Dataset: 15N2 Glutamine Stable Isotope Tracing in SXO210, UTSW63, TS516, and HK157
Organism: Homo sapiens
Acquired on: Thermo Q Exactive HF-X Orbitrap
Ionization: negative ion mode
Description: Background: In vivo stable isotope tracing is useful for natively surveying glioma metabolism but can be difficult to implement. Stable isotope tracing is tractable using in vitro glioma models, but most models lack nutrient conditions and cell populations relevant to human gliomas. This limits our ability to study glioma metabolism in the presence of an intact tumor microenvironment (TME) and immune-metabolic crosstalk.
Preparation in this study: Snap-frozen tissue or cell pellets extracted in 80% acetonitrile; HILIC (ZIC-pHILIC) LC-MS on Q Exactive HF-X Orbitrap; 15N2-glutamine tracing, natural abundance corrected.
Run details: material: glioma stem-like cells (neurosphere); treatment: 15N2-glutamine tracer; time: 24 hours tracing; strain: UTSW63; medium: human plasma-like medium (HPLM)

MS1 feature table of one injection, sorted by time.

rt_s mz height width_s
66 163.076 6.4e4 13
66 699.497 6.3e4 38
66 221.154 4.9e4 13
67 225.072 5.5e5 7
67 840.576 3.5e5 13
67 861.550 3.3e5 14
67 835.534 3.0e5 12
67 700.529 2.6e5 7
67 269.212 2.1e5 14
67 838.561 1.9e5 15
67 224.859 1.8e5 14
67 213.186 1.8e5 15
67 323.168 1.8e5 7
67 883.534 1.6e5 13
67 859.534 1.3e5 12
67 353.200 1.1e5 12
67 249.153 1.1e5 6
67 376.033 9.9e4 6
67 916.600 9.2e4 7
67 270.207 9.1e4 17
67 277.144 8.8e4 6
67 187.097 8.5e4 8
67 160.911 8.4e4 6
67 291.200 8.1e4 7
67 543.296 7.8e4 8
67 299.201 7.8e4 14
67 225.025 7.2e4 23
67 73.041 6.6e4 5
67 233.154 5.6e4 27
67 145.050 5.3e4 39
67 188.010 4.6e4 9
69 318.904 4.8e5 12
69 316.907 2.7e5 12
69 236.096 2.3e5 7
69 297.243 2.2e5 13
69 320.901 2.0e5 10
69 768.555 1.8e5 21
69 748.529 1.7e5 7
69 255.239 1.7e5 15
69 75.009 1.6e5 61
69 760.513 1.5e5 18
69 258.179 1.2e5 12
69 764.545 1.2e5 7
69 281.143 1.2e5 6
69 220.037 8.3e4 7
69 843.595 7.9e4 20
69 796.586 5.4e4 18
70 96.960 1.7e5 9
70 780.591 9.0e4 13
70 351.221 8.5e4 17
70 205.092 8.4e4 9
70 866.592 6.7e4 14
70 776.560 6.3e4 30
70 187.026 5.0e4 13
72 842.592 1.4e5 18
72 810.529 1.2e5 15
72 770.571 9.1e4 24
72 833.519 7.6e4 17
72 225.006 6.2e4 15
72 776.581 5.1e4 12
72 729.563 4.8e4 13
73 211.056 4.6e5 8
73 255.307 3.0e5 8
73 283.351 1.6e5 12
73 269.139 1.2e5 14
73 107.956 1.0e5 6
73 205.026 9.8e4 87
73 96.009 9.4e4 16
73 769.558 8.0e4 18
73 206.084 6.9e4 6
73 227.108 6.9e4 12
73 276.111 6.5e4 31
73 241.181 5.9e4 15
73 337.236 4.7e4 15
73 170.019 3.0e4 6
74 118.004 3.4e5 165
74 185.154 2.2e5 10
74 251.141 1.3e5 10
74 271.228 1.1e5 20
74 283.191 6.5e4 21
74 214.028 6.2e4 31
74 113.061 5.3e4 21
74 173.082 5.0e4 10
74 781.595 4.2e4 15
74 88.040 4.0e4 8
74 284.179 3.5e4 7
76 245.935 3.5e5 7
76 165.979 1.8e5 7
76 761.581 1.7e5 12
76 145.015 9.9e4 20
76 142.051 8.8e4 17
76 221.131 8.3e4 9
76 157.050 6.3e4 59
76 184.963 5.9e4 18
76 300.218 5.6e4 12
76 99.045 5.0e4 16
76 689.496 4.3e4 9
76 131.035 4.1e4 14
77 186.997 2.0e5 175
77 111.008 8.8e4 61
77 129.019 5.8e4 42
77 117.055 5.6e4 29
77 171.066 5.5e4 9
77 99.020 5.3e4 37
77 249.059 5.2e4 7
77 870.622 5.0e4 17
77 159.066 4.1e4 14
78 715.512 4.8e4 6
78 124.991 4.7e4 22
78 141.055 3.3e4 7
79 171.139 5.8e5 12
79 170.028 3.1e5 8
79 820.571 9.8e4 23
79 185.082 4.9e4 35
79 127.040 4.3e4 25
79 379.252 4.1e4 21
80 213.149 7.9e4 10
80 135.045 5.9e4 23
80 762.585 5.7e4 22
80 164.048 5.2e4 18
80 385.110 4.6e4 18
80 212.004 3.3e4 13
81 212.078 1.6e5 12
81 236.078 1.4e5 16
81 188.111 7.8e4 14
81 209.154 7.0e4 13
83 449.202 1.1e5 16
83 158.911 9.8e4 27
83 253.144 9.6e4 13
83 182.019 8.2e4 45
83 197.040 6.3e4 7
83 580.362 6.3e4 29
83 137.012 4.8e4 22
84 193.026 1.4e5 148
84 127.003 9.4e4 16
84 348.275 8.1e4 23
84 151.040 7.2e4 17
84 187.026 5.1e4 21
84 161.994 4.9e4 22
85 249.032 1.3e5 9
85 73.018 7.0e4 30
85 135.985 7.0e4 60
85 349.022 5.1e4 13
85 289.011 4.6e4 21
86 193.099 5.4e5 13
86 94.982 7.0e4 6
86 225.007 6.5e4 10
86 321.028 5.0e4 12
86 142.004 4.7e4 7
86 353.215 4.0e4 9
86 109.040 3.6e4 10
87 143.107 5.0e5 6
87 137.027 2.2e5 9
87 146.024 1.8e5 10
87 120.038 5.2e4 28
87 88.040 5.2e4 24
87 105.017 4.5e4 21
87 162.019 4.5e4 7
87 125.006 4.3e4 18
88 121.031 5.6e5 25
88 244.982 4.7e4 30
88 73.030 4.1e4 8
88 393.060 3.1e4 7
89 138.019 3.2e5 10
89 211.964 1.7e5 13
89 209.094 1.5e5 10
89 85.999 1.4e5 43
89 181.035 1.2e5 176
89 124.996 1.1e5 9
89 86.025 9.4e4 66
89 199.043 8.8e4 8
89 222.975 5.8e4 50
89 139.015 5.4e4 24
89 88.048 4.9e4 38
89 154.966 4.8e4 25
89 200.912 4.5e4 18
89 157.006 3.9e4 13
91 248.973 2.5e5 67
91 150.002 7.4e4 13
91 199.134 5.9e4 17
91 91.040 5.3e4 29
91 212.038 3.8e4 14
92 96.977 3.0e5 22
92 98.025 2.1e5 264
92 160.015 1.9e5 25
92 116.934 9.0e4 38
92 143.075 8.3e4 8
92 122.024 5.3e4 25
92 84.009 3.0e4 10
93 221.081 1.7e5 9
93 379.216 4.9e4 6
93 307.264 4.7e4 6
94 167.020 2.2e5 45
94 270.207 1.2e5 13
94 502.293 9.0e4 39
94 329.233 6.3e4 21
94 125.007 5.8e4 8
94 283.353 5.0e4 12
94 233.041 4.1e4 22
94 178.016 3.9e4 13
94 174.964 3.7e4 14
94 135.031 3.6e4 12
94 76.957 3.1e4 13
95 148.999 3.2e5 183
95 93.009 2.1e5 170
95 145.999 1.9e5 89
95 165.007 8.2e4 27
95 114.010 6.2e4 25
95 150.989 4.9e4 22
95 101.981 4.3e4 14
95 182.964 4.1e4 22
95 193.015 3.9e4 14
95 373.045 3.7e4 10
96 121.999 1.5e5 151
96 87.020 1.1e5 89
96 127.003 9.8e4 27
96 185.118 8.0e4 27
96 309.170 7.5e4 51
96 101.080 5.9e4 33
98 196.026 8.1e4 84
98 138.941 4.9e4 37
98 168.913 4.8e4 12
98 115.015 4.4e4 31
98 71.014 4.1e4 15
99 187.134 1.3e5 10
99 120.020 7.4e4 20
99 92.928 4.6e4 10
100 100.946 3.5e5 3
100 213.018 2.5e5 38
100 146.966 2.4e5 17
100 139.938 1.8e5 43
100 163.015 6.8e4 22
100 215.021 5.5e4 36
100 170.997 5.0e4 27
100 342.228 4.3e4 6
100 218.030 4.0e4 6
100 116.960 3.7e4 13
101 478.293 1.9e5 40
101 163.971 5.6e4 31
101 137.991 4.6e4 15
102 143.035 6.8e4 60
102 130.957 5.5e4 21
102 329.190 4.9e4 7
102 313.078 3.8e4 8
103 168.031 2.8e5 176
103 100.004 2.2e5 397
103 94.964 1.9e5 8
103 174.509 7.2e4 60
103 116.972 5.0e4 5
104 163.076 5.0e5 8
104 289.101 4.6e5 10
104 186.013 3.6e5 177
104 299.026 1.1e5 20
104 210.005 9.1e4 28
104 176.994 8.7e4 8
104 156.007 8.2e4 9
104 500.278 7.6e4 46
104 166.016 7.6e4 15
104 261.029 6.1e4 16
106 206.013 2.6e5 7
106 224.859 2.5e5 8
106 209.029 1.7e5 171
106 463.264 8.7e4 27
106 136.044 8.3e4 34
106 255.238 5.7e4 15
106 198.013 5.5e4 39
106 74.025 5.3e4 25
106 168.103 4.8e4 6
106 94.985 4.2e4 18
106 77.636 4.1e4 7
107 236.861 5.7e5 6
107 222.884 4.5e5 5
107 102.950 4.0e5 7
107 238.858 3.9e5 6
107 200.129 2.8e5 10
107 80.965 2.4e5 8
107 100.940 2.2e5 5
107 195.079 1.4e5 9
107 95.025 8.5e4 93
107 141.923 7.6e4 58
107 167.975 6.4e4 8
107 77.591 5.7e4 9
107 305.033 5.3e4 46
108 171.102 4.4e5 10
108 160.010 3.5e5 59
108 82.954 3.2e5 7
108 261.036 1.7e5 178
108 183.926 1.6e5 8
108 120.035 1.6e5 59
108 348.038 1.5e5 157
108 209.003 1.4e5 67
108 122.022 1.2e5 17
108 225.006 8.9e4 23
108 235.971 8.4e4 6
108 283.048 7.9e4 25
108 144.002 7.6e4 24
108 180.024 7.4e4 65
108 300.892 7.3e4 9
108 240.016 7.2e4 33
108 135.915 7.1e4 38
108 171.066 7.1e4 31
108 384.831 6.2e4 52
108 94.975 5.9e4 38
108 256.191 5.6e4 6
108 141.019 5.3e4 13
108 150.002 5.0e4 35
108 292.891 4.9e4 20
108 199.900 4.4e4 7
109 112.985 4.8e5 10
109 213.963 4.1e5 6
109 124.973 2.2e5 16
109 94.963 2.2e5 21
109 224.860 2.1e5 12
109 211.963 1.7e5 21
109 213.005 1.0e5 78
109 208.065 9.5e4 25
109 142.004 6.4e4 34
109 184.981 5.8e4 7
109 163.971 5.6e4 9
109 156.993 5.0e4 9
109 168.999 4.8e4 25
109 154.966 4.0e4 13
110 241.039 1.5e5 21
110 173.515 8.8e4 17
110 108.983 7.4e4 51
110 744.555 6.6e4 17
110 120.020 5.5e4 27
110 269.248 5.4e4 8
110 266.151 4.8e4 13
111 137.018 2.3e5 185
111 204.019 2.2e5 145
111 96.970 1.8e5 148
111 156.998 1.2e5 48
111 176.010 7.6e4 66
111 753.563 4.2e4 6
111 203.021 3.8e4 7
111 463.766 3.8e4 7
113 136.943 3.0e5 40
113 156.001 1.8e5 20
113 133.004 1.7e5 61
113 153.020 1.7e5 62
113 115.920 1.1e5 8
113 158.975 1.0e5 6
113 888.569 9.0e4 12
113 197.049 8.6e4 5
113 99.020 6.7e4 26
113 886.553 6.1e4 13
113 159.103 4.3e4 8
114 110.007 1.7e5 172
114 255.087 1.1e5 27
114 351.038 9.3e4 66
114 109.025 7.2e4 43
114 210.064 5.1e4 12
115 185.014 9.4e4 14
115 212.075 8.3e4 120
115 183.013 7.2e4 22
115 76.971 4.1e4 22
116 285.126 4.3e5 14
116 174.007 3.4e5 157
116 160.015 1.9e5 24
116 212.079 1.7e5 8
116 212.016 1.7e5 17
116 249.078 1.2e5 22
116 155.004 9.8e4 9
116 195.014 9.4e4 87
116 497.167 6.5e4 21
116 78.967 5.8e4 12
116 77.014 5.7e4 62
116 101.079 5.3e4 42
116 79.957 5.3e4 13
116 137.029 4.0e4 42
116 120.977 3.3e4 10
117 243.179 5.0e5 9
117 213.018 2.5e5 54
117 264.158 1.3e5 9
117 212.015 1.2e5 55
117 480.309 1.1e5 43
117 132.020 1.0e5 57
117 96.985 8.8e4 43
117 138.941 8.5e4 17
117 139.007 8.1e4 15
117 280.132 6.7e4 6
117 225.149 6.5e4 8
117 164.984 4.8e4 9
117 279.233 4.8e4 14
117 74.025 4.7e4 19
117 298.156 3.6e4 23
117 242.106 3.5e4 6
117 94.005 3.3e4 9
118 197.010 4.2e5 59
118 232.037 3.7e5 174
118 464.278 3.6e5 36
118 149.994 2.9e5 166
118 125.996 2.2e5 7
118 94.998 2.0e5 16
118 94.964 1.8e5 12
118 211.965 1.4e5 13
118 174.954 1.4e5 39
118 252.016 1.1e5 148
118 109.942 1.1e5 33
